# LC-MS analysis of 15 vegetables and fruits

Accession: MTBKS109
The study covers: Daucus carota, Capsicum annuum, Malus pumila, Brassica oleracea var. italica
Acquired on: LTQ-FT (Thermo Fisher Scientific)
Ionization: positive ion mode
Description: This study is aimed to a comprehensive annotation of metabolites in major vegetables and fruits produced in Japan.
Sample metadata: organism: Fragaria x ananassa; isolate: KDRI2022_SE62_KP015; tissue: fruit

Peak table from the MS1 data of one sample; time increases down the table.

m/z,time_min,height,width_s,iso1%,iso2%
959.680,25.00,3.8e4,23,-,-
846.070,25.00,2.3e4,40,-,-
380.300,25.00,2.0e4,29,-,-
673.644,25.00,1.8e4,29,-,-
847.057,25.00,1.7e4,106,-,-
912.354,25.04,4.6e4,22,-,-
516.264,25.04,3.1e4,22,-,-
669.189,25.04,2.2e4,21,-,-
780.311,25.21,6.5e4,18,-,-
704.222,25.21,4.5e4,38,34,-
294.154,25.21,2.7e4,22,-,-
901.296,25.21,1.7e4,15,-,-
365.107,25.25,3.7e4,44,-,-
687.173,25.25,2.8e4,12,-,-
206.048,25.25,2.2e4,18,-,-
664.228,25.29,7.9e4,58,30,-
145.049,25.29,3.3e4,32,-,-
418.134,25.29,2.0e4,36,-,-
477.087,25.29,8.9e3,36,-,-
253.128,25.34,5.0e4,15,-,-
291.083,25.34,4.3e4,15,-,-
614.739,25.34,3.9e4,61,-,-
640.165,25.34,2.9e4,26,-,-
423.126,25.40,1.0e4,21,-,-
325.211,25.40,9.9e3,85,-,-
446.151,25.46,6.3e4,11,-,-
928.304,25.46,1.3e4,28,-,-
1063.356,25.52,7.6e4,14,49,-
1080.382,25.52,6.7e4,14,-,-
913.299,25.52,5.3e4,21,41,-
751.248,25.52,4.9e4,24,-,-
1045.342,25.52,4.4e4,21,-,-
481.109,25.52,1.2e4,20,-,-
673.643,25.52,9.0e3,44,-,-
325.113,25.58,2.7e4,218,-,-
1207.406,25.68,2.9e4,18,-,-
1226.427,25.68,1.9e4,10,-,-
264.143,25.68,1.5e4,63,-,-
394.172,25.68,1.2e4,18,-,-
1225.407,25.72,5.6e4,28,-,-
370.098,25.72,4.4e4,14,-,-
604.204,25.72,3.3e4,14,-,-
1242.436,25.72,3.2e4,18,52,-
674.484,25.72,3.0e4,27,-,-
1075.353,25.72,1.6e4,37,-,-
798.285,25.76,6.7e4,46,-,-
748.643,25.76,2.8e4,44,-,-
630.196,25.76,1.2e4,15,-,-
307.102,25.76,1.2e4,121,-,-
302.087,25.81,3.3e4,13,-,-
509.112,25.81,3.1e4,18,-,-
665.229,25.81,1.6e4,46,-,-
846.070,25.81,1.6e4,27,-,-
436.341,25.81,1.2e4,80,-,-
675.330,25.86,9.0e3,31,-,-
206.048,25.93,5.8e4,22,-,-
452.133,25.93,4.6e4,34,-,-
919.328,25.93,3.0e4,23,-,-
420.105,25.93,2.4e4,16,-,-
308.091,25.93,7.8e3,28,-,-
901.302,25.98,8.2e4,20,39,-
476.096,25.98,3.4e4,13,-,-
381.190,25.98,2.2e4,30,-,-
363.179,25.98,1.2e4,20,-,-
679.230,26.02,3.4e4,18,-,-
195.088,26.02,2.2e4,29,-,-
423.107,26.08,3.8e4,23,46,-
1063.350,26.08,1.6e4,27,-,-
336.164,26.08,1.3e4,35,-,-
676.607,26.08,1.3e4,26,-,-
846.080,26.14,1.3e4,30,-,-
237.086,26.14,6.9e3,20,-,-
385.170,26.27,5.5e4,16,-,-
1177.391,26.27,3.2e4,29,-,-
402.197,26.27,2.8e4,16,-,-
595.229,26.27,1.6e4,62,-,-
207.159,26.27,7.6e3,56,-,-
1195.398,26.31,4.3e4,34,-,-
1212.430,26.31,2.3e4,12,-,-
270.154,26.31,2.3e4,12,-,-
253.128,26.31,1.7e4,19,-,-
792.161,26.31,1.6e4,23,-,-
391.283,26.36,1.8e4,251,-,-
967.423,26.36,1.5e4,27,-,-
1046.327,26.36,7.9e3,22,-,-
1050.372,26.42,1.7e4,30,-,-
649.217,26.46,6.7e4,17,-,-
477.087,26.46,3.4e4,18,-,-
797.276,26.46,3.1e4,65,-,-
677.229,26.46,2.6e4,31,-,-
779.248,26.46,2.4e4,46,-,-
494.113,26.46,1.3e4,15,-,-
594.223,26.51,4.7e4,43,-,-
559.187,26.51,3.1e4,56,-,-
686.235,26.51,2.8e4,23,-,-
888.321,26.51,1.2e4,22,-,-
696.255,26.57,2.2e4,26,-,-
1068.334,26.57,1.7e4,20,-,-
381.190,26.64,4.7e4,17,-,-
661.214,26.64,2.2e4,43,-,-
363.180,26.64,2.2e4,13,-,-
670.711,26.64,2.0e4,53,-,-
839.167,26.64,1.7e4,36,-,-
1127.648,26.64,1.3e4,17,-,-
750.986,26.64,1.3e4,144,-,-
238.071,26.64,8.8e3,77,-,-
607.204,26.70,3.5e4,48,-,-
677.733,26.70,1.7e4,14,-,-
193.107,26.70,1.0e4,16,-,-
529.174,26.70,8.1e3,13,-,-
761.231,26.74,7.4e4,20,27,-
777.203,26.74,6.6e4,16,38,-
589.198,26.74,5.4e4,61,-,-
607.209,26.74,4.0e4,26,-,-
457.156,26.74,2.1e4,42,-,-
475.166,26.74,1.8e4,20,-,-
478.191,26.74,1.2e4,12,-,-
295.102,26.74,1.0e4,58,-,-
576.191,26.79,3.7e4,12,53,-
871.291,26.79,3.6e4,48,32,-
336.164,26.79,3.0e4,12,-,-
748.644,26.79,2.8e4,43,-,-
907.309,26.79,1.8e4,18,-,-
308.134,26.79,1.8e4,12,-,-
1069.327,26.79,1.0e4,58,-,-
325.211,26.79,7.7e3,46,-,-
298.149,26.84,2.2e4,18,-,-
274.006,26.84,8.7e3,40,-,-
578.206,26.90,3.0e4,30,-,-
797.269,26.90,1.2e4,30,-,-
590.205,26.90,1.0e4,30,-,-
588.155,27.01,7.7e4,16,-,-
736.243,27.01,6.3e4,26,52,-
745.248,27.01,4.0e4,23,70,-
928.316,27.01,2.8e4,49,-,-
327.119,27.01,2.2e4,29,-,-
983.306,27.01,1.7e4,49,-,-
436.343,27.01,1.3e4,41,-,-
913.301,27.09,2.7e4,86,-,-
1045.343,27.09,2.3e4,50,-,-
1195.404,27.09,1.4e4,37,-,-
793.250,27.09,8.0e3,31,-,-
1051.386,27.18,3.5e4,43,-,-
348.128,27.18,2.5e4,17,-,-
884.296,27.18,2.4e4,40,-,-
1068.321,27.18,1.9e4,49,-,-
953.308,27.18,1.4e4,67,-,-
851.275,27.18,1.1e4,27,-,-
1050.369,27.24,7.6e4,30,-,-
1001.318,27.24,5.5e4,34,38,-
1018.340,27.24,4.9e4,43,-,-
1327.439,27.24,4.0e4,31,-,-
853.281,27.24,3.4e4,40,-,-
901.302,27.24,2.5e4,41,-,-
1019.358,27.24,2.5e4,27,-,-
249.206,27.24,2.3e4,244,-,-
990.344,27.24,2.1e4,31,-,-
955.308,27.24,1.9e4,36,-,-
1309.435,27.24,1.8e4,31,-,-
564.212,27.24,1.7e4,55,-,-
869.278,27.24,1.5e4,17,-,-
781.253,27.24,1.3e4,40,-,-
608.140,27.29,2.0e4,15,-,-
973.817,27.29,1.4e4,35,-,-
883.292,27.36,6.1e4,35,-,-
333.082,27.36,3.1e4,21,-,-
338.181,27.36,2.7e4,15,-,-
1147.375,27.36,2.4e4,23,-,-
619.205,27.36,2.4e4,50,-,-
1075.385,27.36,1.2e4,41,-,-
307.100,27.36,9.0e3,35,-,-
1165.391,27.42,3.5e4,35,-,-
436.120,27.42,2.4e4,26,-,-
752.255,27.42,1.4e4,55,-,-
985.327,27.42,1.1e4,33,-,-
914.290,27.42,1.0e4,31,-,-
676.597,27.51,1.6e4,54,-,-
448.144,27.60,6.1e4,15,-,-
1208.403,27.60,4.8e4,24,-,-
350.101,27.67,5.1e4,25,-,-
750.203,27.67,4.4e4,93,-,-
964.822,27.67,3.4e4,92,-,-
600.264,27.75,6.5e4,41,-,-
596.129,27.75,4.5e4,25,-,-
341.026,27.75,2.8e4,26,-,-
847.057,27.75,1.8e4,45,-,-
360.150,27.75,1.2e4,81,-,-
319.066,27.84,5.0e4,88,-,-
970.326,27.84,1.2e4,26,-,-
688.160,27.84,1.1e4,21,-,-
247.128,27.93,3.2e4,26,-,-
893.276,27.93,1.4e4,82,-,-
1105.363,28.03,7.6e4,27,45,-
245.005,28.03,4.5e4,46,-,-
467.012,28.03,2.5e4,41,-,-
435.077,28.03,2.3e4,41,-,-
229.031,28.03,1.5e4,32,-,-
252.107,28.11,4.5e4,57,-,-
466.003,28.11,3.2e4,36,-,-
437.050,28.11,2.3e4,37,-,-
753.165,28.20,3.8e4,38,-,-
298.115,28.20,1.8e4,56,-,-
207.159,28.20,9.4e3,56,-,-
304.074,28.29,6.8e4,21,-,-
476.189,28.29,4.5e4,27,-,-
613.692,28.29,1.7e4,77,-,-
301.055,28.37,7.5e4,27,-,-
673.219,28.37,6.5e4,32,-,-
348.128,28.37,4.8e4,27,-,-
486.859,28.46,2.9e4,16,70,-
608.135,28.46,2.7e4,47,-,-
913.294,28.46,1.6e4,41,-,-
597.170,28.55,2.2e4,20,-,-
746.239,28.55,1.6e4,31,-,-
198.185,28.55,1.5e4,91,-,-
168.065,28.55,1.3e4,54,-,-
394.906,28.55,1.2e4,21,-,-
464.134,28.63,3.7e4,37,-,-
964.826,28.63,2.8e4,22,-,-
238.070,28.63,7.9e3,82,-,-
245.065,28.71,2.3e4,33,-,-
711.601,28.76,2.9e4,44,122,-
726.262,28.76,2.2e4,33,-,-
1016.343,28.76,9.9e3,12,-,-
739.248,28.79,5.9e4,13,-,-
909.246,28.79,4.8e4,16,-,-
730.245,28.79,4.3e4,10,-,-
463.110,28.79,3.3e4,10,-,-
589.197,28.79,3.1e4,25,-,-
692.232,28.79,1.6e4,38,-,-
751.260,28.83,1.3e4,26,-,-
1043.334,28.88,3.4e4,15,-,-
460.194,28.93,5.4e4,15,-,-
985.309,28.93,3.3e4,19,-,-
1315.144,28.93,3.3e4,23,-,-
1182.417,28.98,3.6e4,17,-,-
1015.337,28.98,2.5e4,44,-,-
1147.378,29.04,6.3e4,21,-,-
691.228,29.11,6.8e4,43,-,-
208.060,29.11,6.7e4,18,-,-
508.204,29.26,7.0e4,34,-,-
414.284,29.26,4.4e4,40,-,-
254.102,29.26,2.5e4,14,-,-
846.075,29.34,8.3e4,34,-,-
670.708,29.34,7.1e4,26,-,-
720.270,29.34,6.2e4,30,-,-
751.770,29.34,5.8e4,33,-,-
676.601,29.34,5.8e4,30,-,-
894.284,29.34,3.9e4,30,-,-
967.417,29.40,7.2e4,16,-,-
847.064,29.40,6.3e4,34,-,-
613.694,29.40,5.9e4,38,-,-
846.063,29.40,5.0e4,55,-,-
368.586,29.40,4.9e4,26,-,-
642.164,29.47,7.9e4,39,-,-
482.200,29.47,6.9e4,30,-,-
556.361,29.47,5.8e4,40,-,-
477.086,29.54,4.0e4,13,-,-
588.228,29.75,8.0e4,14,-,-
242.066,29.75,2.2e4,13,-,-
228.032,29.75,1.6e4,26,-,-
1165.387,29.75,1.5e4,15,-,-
862.286,29.80,6.2e4,13,74,-
706.605,29.80,3.0e4,29,-,-
384.114,29.83,4.5e4,20,-,-
594.201,29.83,3.8e4,35,-,-
561.195,29.83,1.3e4,25,-,-
1237.408,29.87,5.1e4,14,-,-
614.295,29.90,3.0e4,18,-,-
434.122,29.94,7.8e4,15,-,-
458.223,29.94,4.7e4,32,-,-
871.291,29.94,4.6e4,44,-,-
248.076,29.94,4.1e4,22,-,-
335.097,29.94,3.9e4,69,-,-
451.121,29.94,2.8e4,12,-,-
721.236,29.94,2.5e4,10,-,-
739.249,29.94,1.7e4,18,-,-
994.324,29.94,1.3e4,11,-,-
858.306,29.97,7.4e4,20,-,-
853.279,29.97,6.3e4,25,34,-
324.206,29.97,3.4e4,264,-,-
462.160,29.97,3.4e4,50,-,-
691.233,29.97,3.2e4,23,-,-
529.131,29.97,3.1e4,15,-,-
195.088,29.97,1.2e4,50,-,-
440.175,30.03,6.4e4,38,-,-
291.107,30.03,5.4e4,28,-,-
661.218,30.03,3.2e4,40,-,-
445.131,30.03,2.4e4,16,-,-
200.037,30.03,1.9e4,31,-,-
461.105,30.09,2.5e4,21,-,-
509.112,30.09,1.8e4,43,-,-
793.259,30.17,3.3e4,58,-,-
432.110,30.17,2.3e4,36,-,-
207.159,30.20,9.2e3,24,-,-
254.102,30.26,6.6e4,229,-,-
741.221,30.26,3.1e4,21,-,-
928.304,30.26,2.6e4,12,-,-
171.076,30.26,2.4e4,64,-,-
224.055,30.26,1.3e4,43,-,-
298.128,30.33,6.0e4,36,-,-
577.132,30.40,2.7e4,73,-,-
847.280,30.40,2.7e4,18,-,-
265.174,30.40,1.6e4,14,-,-
236.092,30.40,9.6e3,33,-,-
746.235,30.51,7.5e4,33,30,-
711.196,30.51,4.7e4,33,-,-
729.209,30.51,3.2e4,39,-,-
666.174,30.57,8.2e4,35,30,-
303.105,30.57,3.6e4,22,-,-
319.078,30.57,3.6e4,17,-,-
446.202,30.57,2.2e4,22,-,-
370.170,30.57,1.9e4,26,-,-
804.096,30.57,1.3e4,17,-,-
237.087,30.63,2.1e4,51,-,-
267.096,30.63,1.3e4,25,-,-
925.294,30.69,1.9e4,21,-,-
270.096,30.69,1.4e4,32,-,-
271.081,30.69,1.2e4,28,-,-
186.076,30.74,1.3e4,61,-,-
418.171,30.81,2.2e4,54,-,-
1087.367,30.88,3.4e4,26,-,-
389.155,30.88,2.6e4,15,-,-
595.139,30.99,2.2e4,33,-,-
385.046,31.05,2.6e4,26,-,-
843.096,31.11,6.5e4,92,-,-
308.134,31.11,6.3e4,26,-,-
456.185,31.11,4.9e4,42,-,-
959.681,31.11,3.0e4,107,-,-
408.186,31.11,2.3e4,34,-,-
611.601,31.11,2.1e4,37,-,-
750.205,31.18,7.1e4,120,-,-
1075.186,31.18,7.1e4,15,-,-
964.823,31.18,4.8e4,100,-,-
422.202,31.18,3.7e4,24,-,-
334.149,31.18,3.5e4,26,-,-
751.773,31.18,2.7e4,64,-,-
1120.612,31.18,2.6e4,66,-,-
291.140,31.18,2.1e4,26,-,-
392.148,31.24,3.9e4,31,-,-
564.176,31.24,3.4e4,28,-,-
839.169,31.24,2.1e4,42,-,-
574.248,31.39,5.3e4,37,-,-
470.165,31.39,3.6e4,20,-,-
454.140,31.39,3.6e4,20,-,-
333.082,31.46,2.5e4,29,-,-
289.091,31.54,2.7e4,131,-,-
560.157,31.54,2.4e4,38,-,-
223.071,31.54,1.8e4,29,-,-
612.646,31.63,5.5e4,96,-,-
163.060,31.63,2.8e4,90,-,-
236.091,31.63,1.7e4,38,-,-
326.115,31.63,1.7e4,78,-,-
145.049,31.71,2.9e4,192,-,-
847.075,31.71,2.5e4,24,-,-
438.211,31.79,8.1e4,29,-,-
785.081,31.79,5.4e4,127,-,-
723.199,31.87,3.5e4,32,-,-
289.070,31.87,1.6e4,22,-,-
249.206,31.97,2.7e4,164,-,-
391.284,31.97,2.0e4,251,-,-
953.197,32.07,4.8e4,32,-,-
959.673,32.07,2.3e4,27,-,-
839.157,32.07,2.2e4,60,-,-
224.056,32.07,1.4e4,63,-,-
865.201,32.23,2.1e4,61,-,-
595.166,32.32,6.2e4,21,-,-
307.101,32.32,1.2e4,55,-,-
751.240,32.42,3.0e4,45,-,-
252.086,32.42,1.4e4,143,-,-
474.173,32.52,7.4e4,38,-,-
564.175,32.52,3.2e4,27,-,-
789.229,32.52,1.9e4,23,-,-
332.133,32.52,1.1e4,33,-,-
947.141,32.61,3.5e4,79,-,-
847.064,32.61,2.0e4,55,-,-
771.222,32.70,3.2e4,28,-,-
365.106,32.70,1.2e4,64,-,-
367.149,32.79,6.2e4,33,-,-
786.080,32.79,1.9e4,100,-,-
429.102,32.89,2.2e4,26,-,-
769.079,32.89,2.1e4,122,-,-
681.165,32.98,7.6e4,26,-,-
448.126,32.98,4.7e4,36,-,-
947.132,33.06,3.4e4,86,47,-
539.158,33.06,2.2e4,41,-,-
271.081,33.14,2.4e4,36,-,-
270.097,33.14,2.3e4,120,-,-
594.275,33.21,4.3e4,20,-,-
1155.274,33.21,4.1e4,31,-,-
303.071,33.21,3.6e4,41,-,-
325.209,33.21,7.4e3,47,-,-
751.778,33.30,1.7e4,76,-,-
953.088,33.39,5.2e4,65,54,-
256.081,33.39,3.0e4,101,-,-
468.222,33.49,7.8e4,30,-,-
970.112,33.49,3.4e4,80,-,-
274.092,33.49,2.5e4,140,-,-
577.135,33.59,4.1e4,32,-,-
477.087,33.59,4.0e4,27,-,-
